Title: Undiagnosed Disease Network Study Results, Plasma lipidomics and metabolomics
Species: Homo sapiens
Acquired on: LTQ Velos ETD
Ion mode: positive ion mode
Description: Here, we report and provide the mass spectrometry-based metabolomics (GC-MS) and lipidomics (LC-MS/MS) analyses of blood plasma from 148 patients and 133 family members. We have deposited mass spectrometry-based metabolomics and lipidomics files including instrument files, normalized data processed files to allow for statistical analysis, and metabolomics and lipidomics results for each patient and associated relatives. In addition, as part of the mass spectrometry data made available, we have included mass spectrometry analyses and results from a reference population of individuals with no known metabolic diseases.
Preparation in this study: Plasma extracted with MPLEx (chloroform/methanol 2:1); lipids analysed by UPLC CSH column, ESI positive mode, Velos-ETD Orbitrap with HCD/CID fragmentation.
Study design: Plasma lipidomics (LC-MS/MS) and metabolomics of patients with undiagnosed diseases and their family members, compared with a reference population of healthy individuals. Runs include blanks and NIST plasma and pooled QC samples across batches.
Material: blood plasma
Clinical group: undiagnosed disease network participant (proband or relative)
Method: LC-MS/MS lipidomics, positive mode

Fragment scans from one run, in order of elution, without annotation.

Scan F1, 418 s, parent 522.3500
strong (>30%): 104.107 184.073 185.077 522.346
medium (5-30%): 105.110 186.078 504.336
weak (<5%): 339.282 461.207

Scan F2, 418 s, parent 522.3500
strong (>30%): 503.297 504.248
medium (5-30%): 183.976 184.978
weak (<5%): 186.004 485.333 486.364 502.315

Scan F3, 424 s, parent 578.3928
strong (>30%): 520.288 559.412 560.376 561.291
medium (5-30%): 239.216 265.271 355.207 502.456 503.899 517.164 518.406 535.160 542.512 569.240
weak (<5%): 165.173 193.194 279.163 297.326 422.313 532.235 537.123 541.445

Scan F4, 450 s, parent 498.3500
strong (>30%): 104.107 184.074 185.077
medium (5-30%): 105.110 186.078 480.335 498.346
weak (<5%): 479.334

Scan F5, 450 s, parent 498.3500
strong (>30%): 479.345 480.290
medium (5-30%): 104.057 184.019 185.023
weak (<5%): 105.046 186.118 478.480

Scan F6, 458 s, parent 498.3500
strong (>30%): 104.107 184.074 185.077
medium (5-30%): 105.110 186.078 480.336 498.346
weak (<5%): 315.280 479.332

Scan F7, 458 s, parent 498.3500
strong (>30%): 183.983 479.267 480.256
medium (5-30%): 104.042 184.972
weak (<5%): 105.038 185.993 478.285

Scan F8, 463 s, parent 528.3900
strong (>30%): 104.107 184.074
medium (5-30%): 510.384
weak (<5%): 100.981 126.109 140.125 141.941 160.982 206.976 274.028 298.196

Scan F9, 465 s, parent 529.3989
strong (>30%): 184.002 511.371 512.320
medium (5-30%): 184.982

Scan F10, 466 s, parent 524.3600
strong (>30%): 505.300 506.292
medium (5-30%): 183.994 184.959 186.076
weak (<5%): 504.325

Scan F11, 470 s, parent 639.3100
strong (>30%): 527.187 583.250
medium (5-30%): 394.090 395.092 526.184 582.246 639.312
weak (<5%): 337.023 338.027 339.029 393.087 471.124

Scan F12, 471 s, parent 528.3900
strong (>30%): 104.107 184.074 528.394
medium (5-30%): 510.383
weak (<5%): 258.110 345.327

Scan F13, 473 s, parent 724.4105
strong (>30%): 581.242 637.308
medium (5-30%): 184.074 525.172
weak (<5%): 107.919 148.897 177.789 229.992 240.131 247.195 272.205 309.884 461.061 470.659 472.908 486.126 488.284 607.581

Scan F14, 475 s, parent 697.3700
strong (>30%): 637.194 659.293
medium (5-30%): 507.258 638.286 639.300 660.388 678.452 679.335 680.340 688.213
weak (<5%): 271.196 285.078 354.772 408.289 463.256 496.359 505.184 567.376 594.162 599.611 623.277 661.256

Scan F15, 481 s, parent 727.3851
strong (>30%): 369.183 613.269 669.331
medium (5-30%): 313.121 557.207 614.271 670.337
weak (<5%): 181.026 283.112 370.186 727.385

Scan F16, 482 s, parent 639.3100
strong (>30%): 583.250
medium (5-30%): 394.091 395.093 526.184 527.187 582.247 639.313
weak (<5%): 337.024 338.026 339.030 393.087 470.121

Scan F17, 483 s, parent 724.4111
strong (>30%): 637.334 639.280 706.304 707.433
medium (5-30%): 292.270 459.216 522.302 544.389 569.230 618.127 620.550 621.238 636.695 642.225 661.146 663.468 664.504 666.402 667.308 680.205 681.196 715.287

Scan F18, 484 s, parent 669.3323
strong (>30%): 369.183 557.208 613.270 669.332
medium (5-30%): 181.026 245.094 283.110 313.120
weak (<5%): 189.031 227.047 339.173 353.188 383.199 501.145

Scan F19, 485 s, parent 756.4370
strong (>30%): 369.183 613.270 669.332
medium (5-30%): 313.120 557.207
weak (<5%): 181.026 283.110 614.282 670.340

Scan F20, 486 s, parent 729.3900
strong (>30%): 614.275 615.276 670.336 671.340
medium (5-30%): 91.106 161.126 167.992 265.787 350.923 369.184 370.187 371.185 382.050 557.196 558.210 559.205 669.318

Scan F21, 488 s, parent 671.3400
strong (>30%): 369.183 370.187 371.189 558.211 559.213 614.273 615.277 671.340
medium (5-30%): 181.026 182.030 245.094 246.098 283.110 284.113 313.121 314.124 315.127 557.208 613.269
weak (<5%): 189.032 227.047 502.148

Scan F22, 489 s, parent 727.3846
strong (>30%): 369.183 613.269 669.331
medium (5-30%): 557.199 614.256 727.382
weak (<5%): 90.950 92.061 145.822 159.844 159.855 160.116 179.859 190.920 198.128 210.796 213.796 224.870 312.259 643.396 670.310 724.361

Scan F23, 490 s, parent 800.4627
strong (>30%): 669.311 670.317 671.320 739.543 741.421 764.402 781.943 782.794
medium (5-30%): 399.262 447.460 451.846 460.156 487.382 519.428 520.157 644.291 657.482 715.455 727.695 740.246 742.505 756.479

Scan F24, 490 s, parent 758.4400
strong (>30%): 370.186 614.273 615.276 670.336 671.338
medium (5-30%): 184.073 313.121 314.123 369.182 371.188 558.210 559.211 613.265
weak (<5%): 90.118 181.026 283.105 315.122 316.066 443.954 557.195 669.323 673.362

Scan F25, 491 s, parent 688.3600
strong (>30%): 90.034 90.101 133.085 184.073 191.189 197.005 203.971 325.213 360.428 389.904 402.204 407.815 506.319 523.596 526.295 533.583 587.411 671.825

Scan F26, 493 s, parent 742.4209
strong (>30%): 369.183 613.270 669.332
medium (5-30%): 313.120 557.207
weak (<5%): 181.026 283.109 461.135

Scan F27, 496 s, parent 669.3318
strong (>30%): 369.183 557.207 613.270 669.332
medium (5-30%): 181.026 245.094 283.110 313.120
weak (<5%): 189.031 227.047 339.172 353.188 383.199 501.144

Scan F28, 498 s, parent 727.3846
strong (>30%): 613.271 669.332
medium (5-30%): 141.873 247.152 369.182 557.209
weak (<5%): 114.149 163.168 165.034 234.762 328.909 396.427 403.172 426.809 496.490 507.606 520.650 540.520 555.054 598.608

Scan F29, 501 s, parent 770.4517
strong (>30%): 669.258
medium (5-30%): 467.266 490.375 558.823 666.972 671.375 672.614 685.367 707.484 710.367 712.632 717.932 728.448 752.403 753.312
weak (<5%): 423.267 504.664 522.179 649.676 659.418 670.232 711.404

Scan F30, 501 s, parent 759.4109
strong (>30%): 401.209
medium (5-30%): 241.063 245.094 701.359
weak (<5%): 184.074 189.031 301.156 371.198
